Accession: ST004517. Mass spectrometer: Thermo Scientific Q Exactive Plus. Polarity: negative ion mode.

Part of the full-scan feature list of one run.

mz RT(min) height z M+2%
293.1760 12.18 4.2e5 - -
511.3282 12.18 3.9e5 1 -
883.5543 12.18 3.4e5 - -
393.2287 12.18 3.1e5 1 -
528.3185 12.18 2.5e5 1 -
655.4071 12.18 2.0e5 - -
523.3294 12.18 1.8e5 - -
533.3109 12.18 1.7e5 - -
539.3046 12.18 1.3e5 - -
361.2057 12.18 1.2e5 - -
555.2637 12.18 1.1e5 - -
358.2240 12.18 1.0e5 - -
328.1624 12.19 9.1e5 2 -
797.5813 12.19 2.7e5 - -
553.3206 12.19 2.4e5 1 -
481.3179 12.19 1.7e5 - -
543.3005 12.19 1.4e5 1 -
442.0724 12.21 9.5e5 - -
859.6801 12.21 8.0e5 1 -
335.1868 12.21 7.6e5 - -
464.0929 12.21 5.7e5 - -
657.3323 12.21 4.3e5 - -
873.6601 12.21 4.3e5 1 -
88.8439 12.21 3.4e5 - -
468.2603 12.21 2.7e5 - -
88.9555 12.21 2.1e5 - -
525.3080 12.21 1.1e5 - -
248.9221 12.21 9.7e4 - -
353.0834 12.22 7.7e5 1 -
375.1853 12.22 7.4e5 1 -
90.9555 12.22 5.0e5 - -
923.6475 12.22 4.9e5 1 -
203.8936 12.22 4.8e5 - -
905.6344 12.22 4.6e5 - -
95.7263 12.22 3.9e5 - -
187.1341 12.22 3.7e5 - -
593.1308 12.22 3.5e5 - -
90.3971 12.22 3.0e5 - -
204.1445 12.22 2.6e5 - -
452.9747 12.22 2.4e5 - -
441.1953 12.22 1.9e5 - -
407.5530 12.22 1.8e5 - -
743.4732 12.22 1.5e5 - -
505.2583 12.22 1.4e5 - -
594.2158 12.22 1.2e5 - -
136.8631 12.22 1.0e5 - -
215.9941 12.22 1.0e5 - -
399.1849 12.22 1.0e5 - -
97.4393 12.23 1.0e6 - -
857.6648 12.23 5.9e5 - -
851.5941 12.23 4.9e5 1 26
113.3228 12.23 4.3e5 - -
525.2169 12.23 3.7e5 - -
479.3017 12.23 2.5e5 - -
408.1555 12.23 2.0e5 - -
407.0135 12.23 2.0e5 - -
548.2091 12.23 2.0e5 - -
600.3240 12.23 1.4e5 - -
96.9594 12.23 1.2e5 - -
521.3490 12.23 1.2e5 - -
113.5737 12.23 1.1e5 - -
507.2057 12.25 4.6e5 1 -
915.5461 12.25 1.9e5 1 -
553.2112 12.26 3.9e5 - -
84.0077 12.26 1.9e5 - -
457.2628 12.26 1.7e5 - -
465.3223 12.27 8.1e5 - -
637.1567 12.27 7.6e5 1 -
492.2593 12.27 4.5e5 1 -
146.9661 12.29 6.6e5 - -
360.2761 12.29 5.7e5 - -
481.3535 12.30 9.4e5 1 -
821.5793 12.31 1.0e6 1 18
109.3240 12.31 9.6e5 - -
465.3047 12.31 9.2e5 1 22
537.3260 12.31 9.1e5 1 -
517.3120 12.31 8.1e5 - -
301.6277 12.31 7.6e5 2 -
87.2882 12.31 7.3e5 - -
557.3157 12.31 7.1e5 1 -
195.8961 12.31 6.1e5 - -
88.9554 12.31 5.8e5 - -
409.2973 12.31 4.3e5 - -
88.8425 12.31 4.2e5 - -
578.2181 12.31 4.1e5 - -
515.2678 12.31 3.7e5 - -
187.9420 12.31 3.5e5 - -
797.5810 12.31 3.1e5 1 -
579.2211 12.31 2.7e5 - -
109.5749 12.31 2.5e5 - -
88.9539 12.31 2.3e5 - -
436.3187 12.31 2.2e5 - -
555.3358 12.31 2.1e5 - -
439.5585 12.31 1.7e5 - -
114.9340 12.31 1.5e5 - -
483.2968 12.31 1.5e5 - -
524.2991 12.31 1.5e5 - -
519.3336 12.31 1.4e5 - -
118.9268 12.31 1.4e5 - -
481.3178 12.31 1.3e5 - -
553.2838 12.31 1.3e5 - -
437.9959 12.31 1.2e5 - -
507.2975 12.31 1.2e5 - -
512.3323 12.31 1.1e5 - -
523.2746 12.31 1.1e5 - -
511.3107 12.33 8.5e5 - -
845.5746 12.33 8.4e5 1 14
841.6686 12.33 8.2e5 1 -
507.2240 12.33 7.3e5 - -
449.3272 12.33 7.0e5 1 -
509.2944 12.33 6.8e5 1 -
571.2956 12.33 5.5e5 1 -
491.2104 12.33 5.0e5 1 -
87.4009 12.33 4.4e5 - -
385.3074 12.33 3.6e5 - -
599.3212 12.33 3.1e5 - -
883.5548 12.33 3.0e5 1 38
117.9286 12.33 2.9e5 - -
353.0831 12.33 2.7e5 - -
489.2624 12.33 2.5e5 - -
243.1603 12.33 2.5e5 - -
89.5089 12.33 2.2e5 - -
181.1598 12.33 2.2e5 - -
889.6392 12.33 1.8e5 - -
521.2590 12.33 1.7e5 - -
509.3123 12.33 1.6e5 - -
537.3438 12.33 1.4e5 - -
491.3015 12.33 1.4e5 - -
645.3258 12.33 1.3e5 - -
96.9599 12.33 1.2e5 - -
663.2921 12.33 1.1e5 - -
553.3588 12.33 1.1e5 - -
437.2507 12.34 5.7e5 - -
495.3331 12.34 5.2e5 1 -
589.3044 12.34 4.7e5 - -
327.2181 12.34 3.5e5 - -
451.2169 12.34 2.8e5 - -
311.1691 12.34 1.7e5 - -
313.2390 12.35 1.0e6 - -
593.3599 12.35 7.7e5 - -
537.2166 12.35 6.1e5 1 25
399.3238 12.35 5.7e5 1 -
907.6498 12.35 4.4e5 1 -
577.3650 12.35 3.1e5 - -
97.4399 12.35 2.9e5 - -
495.2794 12.35 2.7e5 1 -
923.6461 12.35 2.3e5 - -
476.2635 12.35 1.9e5 - -
437.2236 12.35 1.4e5 - -
121.0296 12.35 1.4e5 - -
232.9318 12.35 1.3e5 - -
513.3442 12.35 1.2e5 - -
452.2742 12.35 1.1e5 - -
467.2477 12.37 6.6e5 1 -
436.3068 12.37 5.9e5 - -
523.3291 12.37 3.4e5 - -
477.3228 12.37 2.8e5 - -
455.2471 12.37 1.6e5 - -
525.3254 12.37 1.2e5 - -
111.0201 12.37 1.0e5 - -
404.2480 12.38 9.5e5 1 -
514.3402 12.38 3.3e5 - -
375.2759 12.38 1.3e5 - -
379.0767 12.39 5.5e5 - -
1185.4811 12.39 4.8e5 - -
637.1571 12.39 3.8e5 - -
447.0836 12.39 3.4e5 - -
487.3437 12.39 3.0e5 1 -
999.6462 12.39 2.6e5 1 29
378.1924 12.39 2.4e5 - -
464.0928 12.39 2.0e5 - -
1107.6529 12.39 1.7e5 1 -
356.1720 12.39 1.4e5 - -
1183.6694 12.41 1.1e6 1 31
676.3358 12.41 8.8e5 1 11
540.3376 12.41 6.5e5 1 -
627.2960 12.41 5.0e5 1 33
691.2441 12.41 3.0e5 1 -
533.3493 12.41 2.6e5 1 -
1043.7112 12.41 2.3e5 1 -
479.3023 12.41 2.0e5 - -
637.3253 12.41 1.9e5 1 -
429.2324 12.41 1.1e5 - -
698.3174 12.41 1.0e5 - -
538.3215 12.42 8.4e5 1 -
554.3496 12.42 7.3e5 1 -
465.3228 12.42 3.9e5 - -
257.1764 12.42 2.8e5 - -
462.3228 12.42 1.6e5 - -
1079.4207 12.42 1.5e5 1 -
1029.4894 12.42 1.4e5 - -
676.2977 12.42 1.4e5 1 -
695.1627 12.42 1.0e5 - -
299.1868 12.42 9.8e4 - -
443.0892 12.43 1.1e6 1 -
520.3652 12.43 6.2e5 1 -
435.2760 12.43 6.2e5 - -
781.5858 12.43 5.5e5 1 -
506.0852 12.43 5.3e5 - -
727.1888 12.43 4.4e5 1 -
